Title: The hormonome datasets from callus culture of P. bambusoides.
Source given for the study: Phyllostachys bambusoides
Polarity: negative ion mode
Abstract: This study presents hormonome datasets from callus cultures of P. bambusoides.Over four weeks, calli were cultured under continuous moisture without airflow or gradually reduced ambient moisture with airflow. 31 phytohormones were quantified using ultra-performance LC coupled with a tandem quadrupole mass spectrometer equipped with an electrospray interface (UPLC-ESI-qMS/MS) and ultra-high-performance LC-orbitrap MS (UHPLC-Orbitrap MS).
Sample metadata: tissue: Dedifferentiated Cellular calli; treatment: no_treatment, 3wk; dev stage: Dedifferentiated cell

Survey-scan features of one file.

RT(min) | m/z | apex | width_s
15.37 | 214.072 | 1.2e3 | 7
15.43 | 214.150 | 3.6e4 | 7
15.53 | 214.063 | 1.7e3 | 5
15.53 | 209.057 | 1.6e3 | 5
15.54 | 209.013 | 1.2e3 | 5
15.60 | 209.100 | 8.5e2 | 5
15.62 | 214.080 | 9.9e2 | 2
15.64 | 209.005 | 6.5e3 | 149
15.65 | 214.063 | 1.4e3 | 10
15.67 | 209.057 | 1.5e3 | 8
15.67 | 208.985 | 1.5e3 | 17
15.67 | 209.101 | 9.5e2 | 4
15.76 | 214.080 | 7.1e2 | 3
15.76 | 209.014 | 1.5e3 | 4
15.79 | 214.150 | 1.7e3 | 8
15.81 | 214.063 | 1.7e3 | 3
15.81 | 214.036 | 7.8e2 | 2
15.84 | 214.080 | 9.7e2 | 3
15.85 | 214.154 | 1.1e3 | 3
15.88 | 209.013 | 1.8e3 | 7
15.88 | 209.056 | 1.4e3 | 22
15.91 | 213.952 | 1.1e3 | 2
15.92 | 214.072 | 1.1e3 | 2
15.93 | 209.101 | 1.0e5 | 7
15.96 | 214.150 | 9.5e2 | 2
15.96 | 209.155 | 9.2e2 | 3
16.05 | 214.072 | 1.2e3 | 3
16.13 | 209.082 | 2.7e5 | 6
16.13 | 209.101 | 1.8e5 | 7
16.18 | 214.072 | 1.4e3 | 6
16.20 | 214.003 | 1.9e3 | 22
16.22 | 209.057 | 1.6e3 | 6
16.23 | 209.155 | 1.0e3 | 5
16.24 | 214.153 | 2.0e3 | 10
16.28 | 214.072 | 1.2e3 | 6
16.30 | 209.155 | 1.2e3 | 5
16.31 | 209.057 | 1.4e3 | 9
16.37 | 214.072 | 1.5e3 | 2
16.39 | 214.153 | 1.1e3 | 4
16.39 | 214.080 | 8.6e2 | 2
16.41 | 209.155 | 9.0e2 | 2
16.42 | 214.063 | 1.3e3 | 7
16.45 | 209.013 | 1.5e3 | 10
16.46 | 214.145 | 1.2e5 | 6
16.52 | 214.003 | 1.5e3 | 15
16.53 | 214.080 | 7.5e2 | 5
16.53 | 209.155 | 1.2e3 | 5
16.63 | 209.046 | 5.7e3 | 149
16.64 | 209.009 | 3.5e3 | 112
16.64 | 214.072 | 1.4e3 | 9
16.67 | 209.013 | 1.2e3 | 9
16.73 | 214.153 | 2.9e3 | 9
16.73 | 209.057 | 1.7e3 | 29
16.76 | 208.940 | 4.3e3 | 119
16.76 | 214.036 | 7.8e2 | 2
16.77 | 214.072 | 1.1e3 | 2
16.78 | 208.985 | 1.4e3 | 9
16.78 | 209.101 | 1.5e3 | 11
16.80 | 209.021 | 1.1e3 | 4
16.80 | 208.936 | 1.0e3 | 9
16.81 | 209.013 | 1.3e3 | 11
16.83 | 209.155 | 1.8e3 | 6
16.85 | 209.020 | 9.8e2 | 6
16.87 | 209.101 | 1.0e3 | 3
16.90 | 214.036 | 1.0e3 | 2
16.93 | 208.984 | 1.5e3 | 8
16.93 | 214.003 | 1.6e3 | 9
16.93 | 214.072 | 1.2e3 | 11
16.95 | 214.109 | 1.8e3 | 16
17.02 | 333.168 | 1.1e4 | 3
17.03 | 331.191 | 2.0e3 | 2
17.03 | 333.229 | 2.9e3 | 3
17.05 | 331.119 | 1.6e4 | 7
17.05 | 333.183 | 3.4e3 | 3
17.06 | 331.071 | 2.6e3 | 6
17.08 | 331.192 | 2.3e3 | 3
17.09 | 333.147 | 3.0e3 | 8
17.11 | 333.022 | 1.8e3 | 4
17.11 | 333.156 | 5.8e3 | 12
17.14 | 333.099 | 1.7e3 | 3
17.15 | 331.187 | 2.5e3 | 4
17.15 | 331.131 | 1.7e3 | 11
17.16 | 333.208 | 2.4e3 | 6
17.24 | 331.119 | 3.4e4 | 7
17.25 | 333.147 | 2.8e3 | 11
17.27 | 331.249 | 3.9e4 | 6
17.29 | 333.111 | 1.9e3 | 8
17.29 | 333.120 | 4.3e3 | 21
17.30 | 333.229 | 3.3e3 | 7
17.33 | 331.131 | 2.7e3 | 3
17.33 | 331.195 | 2.0e3 | 3
17.34 | 333.099 | 1.4e3 | 3
17.40 | 331.195 | 1.6e3 | 3
17.46 | 333.031 | 8.4e3 | 6
17.49 | 331.000 | 1.4e4 | 89
17.51 | 331.240 | 3.4e6 | 8
17.51 | 333.245 | 2.7e4 | 7
17.55 | 333.192 | 4.5e4 | 8
17.57 | 331.119 | 4.1e3 | 7
17.61 | 331.192 | 7.2e3 | 6
